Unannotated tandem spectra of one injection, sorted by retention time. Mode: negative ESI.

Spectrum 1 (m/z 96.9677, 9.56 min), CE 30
+++ (over 50%): 78.9572
++ (10 to 50%): 96.9678

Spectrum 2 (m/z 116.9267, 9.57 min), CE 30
+++ (over 50%): 116.9266
++ (10 to 50%): 73.0277,99.9239
+ (up to 10%): 72.0071,74.0228,90.0080,99.0070,100.9241

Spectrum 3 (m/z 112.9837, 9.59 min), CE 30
+++ (over 50%): 68.9939
++ (10 to 50%): 69.0327
+ (up to 10%): 58.0280,71.0231,72.0072,85.0276,86.0230,96.0070,112.9836

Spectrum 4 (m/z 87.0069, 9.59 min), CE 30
+++ (over 50%): 87.0069
++ (10 to 50%): 67.8229
+ (up to 10%): 59.0119

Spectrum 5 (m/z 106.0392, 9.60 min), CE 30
+++ (over 50%): 106.0392
++ (10 to 50%): 64.0175,65.0127
+ (up to 10%): 64.0049,65.9968,66.0080,79.0283

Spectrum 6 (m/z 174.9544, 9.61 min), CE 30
+++ (over 50%): 146.9594
++ (10 to 50%): 118.9644,174.9545
+ (up to 10%): 65.0126,65.9966,81.0440,99.9236,105.0442,106.0392,107.0233,116.9266,121.0388,130.9415,132.0546,133.0389,133.0497,134.0344,147.0176,148.0500,149.0333,157.0494

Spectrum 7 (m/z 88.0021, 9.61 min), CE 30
+++ (over 50%): 59.0120,71.0121,88.0023
++ (10 to 50%): 81.8810

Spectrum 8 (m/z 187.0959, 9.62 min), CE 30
+++ (over 50%): 125.0953,187.0959
++ (10 to 50%): 99.9239,141.8663,159.8771
+ (up to 10%): 59.0121,61.9866,84.9369,97.0642,99.9475,100.9316,115.9188,116.9268,122.8927,123.0793,125.0591,125.8712,126.0987,129.9340,133.0387,142.9406,143.1059,145.0500,157.8612,160.0495,169.0855,175.9404

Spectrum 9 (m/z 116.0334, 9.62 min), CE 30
+++ (over 50%): 73.0277,99.9239
++ (10 to 50%): 116.0334
+ (up to 10%): 59.0120,65.0125,71.0483,72.0435,74.0229,88.0385,89.0127,90.0078,98.0228,99.0070,100.9244

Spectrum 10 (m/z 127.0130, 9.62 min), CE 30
+++ (over 50%): 127.0132
++ (10 to 50%): 82.0280,84.0436,85.0388
+ (up to 10%): 58.0282,70.8906,86.0228

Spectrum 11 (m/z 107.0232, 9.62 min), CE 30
+++ (over 50%): 65.0127
++ (10 to 50%): 64.0049,65.9968,107.0236
+ (up to 10%): 64.0173,66.0079,66.0160,79.0281,90.0077

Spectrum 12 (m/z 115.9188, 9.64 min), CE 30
+++ (over 50%): 73.0277,99.9239,115.9189
+ (up to 10%): 59.0121,65.0127,71.0484,72.0436,74.0230,88.0386,89.0126,90.0079,98.0228,99.0070

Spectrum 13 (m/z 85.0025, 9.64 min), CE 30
+++ (over 50%): 85.0025
+ (up to 10%): 51.9318,57.9916,63.0242

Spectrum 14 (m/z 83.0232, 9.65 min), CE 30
+++ (over 50%): 83.0232
++ (10 to 50%): 82.9523

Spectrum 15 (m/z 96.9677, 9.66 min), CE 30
+++ (over 50%): 78.9572
++ (10 to 50%): 96.9678

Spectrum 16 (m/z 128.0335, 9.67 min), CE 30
+++ (over 50%): 128.0334
+ (up to 10%): 82.0279,84.0437,85.0276,101.0227

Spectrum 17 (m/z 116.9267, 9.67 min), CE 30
+++ (over 50%): 116.9267
++ (10 to 50%): 73.0277,99.9239
+ (up to 10%): 59.0120,72.0073,74.0227,90.0077,99.0071,100.9242

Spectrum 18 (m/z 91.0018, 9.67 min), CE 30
+++ (over 50%): 65.0127
++ (10 to 50%): 50.0019
+ (up to 10%): 64.0175,65.9967,70.8823,76.0548

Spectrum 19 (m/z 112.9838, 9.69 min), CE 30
+++ (over 50%): 68.9939
++ (10 to 50%): 69.0330,85.0276
+ (up to 10%): 53.0686,70.0281,71.0121,71.0232,71.0537,72.0073,86.0227,112.9837

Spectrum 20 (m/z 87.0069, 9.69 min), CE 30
+++ (over 50%): 87.0069
+ (up to 10%): 51.9039,59.0121,73.0121

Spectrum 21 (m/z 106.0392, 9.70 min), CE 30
+++ (over 50%): 106.0392
++ (10 to 50%): 64.0175,65.0128
+ (up to 10%): 64.0048,65.9967

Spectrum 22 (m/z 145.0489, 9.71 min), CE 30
+++ (over 50%): 83.0484,101.0590,118.0392,145.0492
++ (10 to 50%): 99.0793,102.0329,102.0542,115.9186,119.0230
+ (up to 10%): 65.0127,68.0209,71.0300,74.0226,77.0125,81.0327,99.9240,101.9496,102.0604,128.0332

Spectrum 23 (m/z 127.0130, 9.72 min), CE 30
+++ (over 50%): 82.0279,85.0388,127.0129
++ (10 to 50%): 58.0279,84.0435

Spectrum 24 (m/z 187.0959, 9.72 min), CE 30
+++ (over 50%): 125.0953,187.0959
++ (10 to 50%): 61.9866,99.9239,115.9189,141.8662,159.8769
+ (up to 10%): 57.0327,59.0120,84.9366,97.0638,99.9472,100.9316,116.9266,118.0395,122.8926,123.0797,125.8713,126.0987,129.9344,133.0385,141.1263,142.9417,143.1053,145.0502,157.8606,160.0495,169.0850,175.9404

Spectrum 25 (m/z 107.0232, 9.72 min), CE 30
+++ (over 50%): 65.0128
++ (10 to 50%): 64.0049,65.9967,107.0237
+ (up to 10%): 64.0173,66.0077,66.0159,79.0282,79.9997,81.0439,90.0078

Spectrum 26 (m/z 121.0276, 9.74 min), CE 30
+++ (over 50%): 121.0276
++ (10 to 50%): 94.0279
+ (up to 10%): 65.9966,66.0331,67.0282,79.0282,82.0153,93.0327,95.0232,108.0201

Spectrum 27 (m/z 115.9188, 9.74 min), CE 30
+++ (over 50%): 73.0277,99.9239,115.9188
+ (up to 10%): 59.0117,65.0126,71.0483,72.0437,74.0229,88.0386,89.0126,90.0079,98.0227,99.0067

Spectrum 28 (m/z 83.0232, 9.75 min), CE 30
+++ (over 50%): 83.0232
++ (10 to 50%): 82.9523

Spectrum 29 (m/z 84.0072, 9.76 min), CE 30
+++ (over 50%): 57.9916
++ (10 to 50%): 71.0266

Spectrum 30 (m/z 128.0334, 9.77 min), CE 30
+++ (over 50%): 128.0334
+ (up to 10%): 82.0278,84.0437,85.0277,101.0224

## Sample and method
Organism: Homo sapiens
Study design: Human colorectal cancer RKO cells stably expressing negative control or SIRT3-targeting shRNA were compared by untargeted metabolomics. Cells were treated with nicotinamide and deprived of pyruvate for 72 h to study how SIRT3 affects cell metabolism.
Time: 72 h pyruvate deprivation
Genotype: wild type (negative control shRNA)
Treatment: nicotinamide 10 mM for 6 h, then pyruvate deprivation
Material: colorectal cancer cells
Method: negative mode, HSS T3 reversed phase
Strain: RKO
Data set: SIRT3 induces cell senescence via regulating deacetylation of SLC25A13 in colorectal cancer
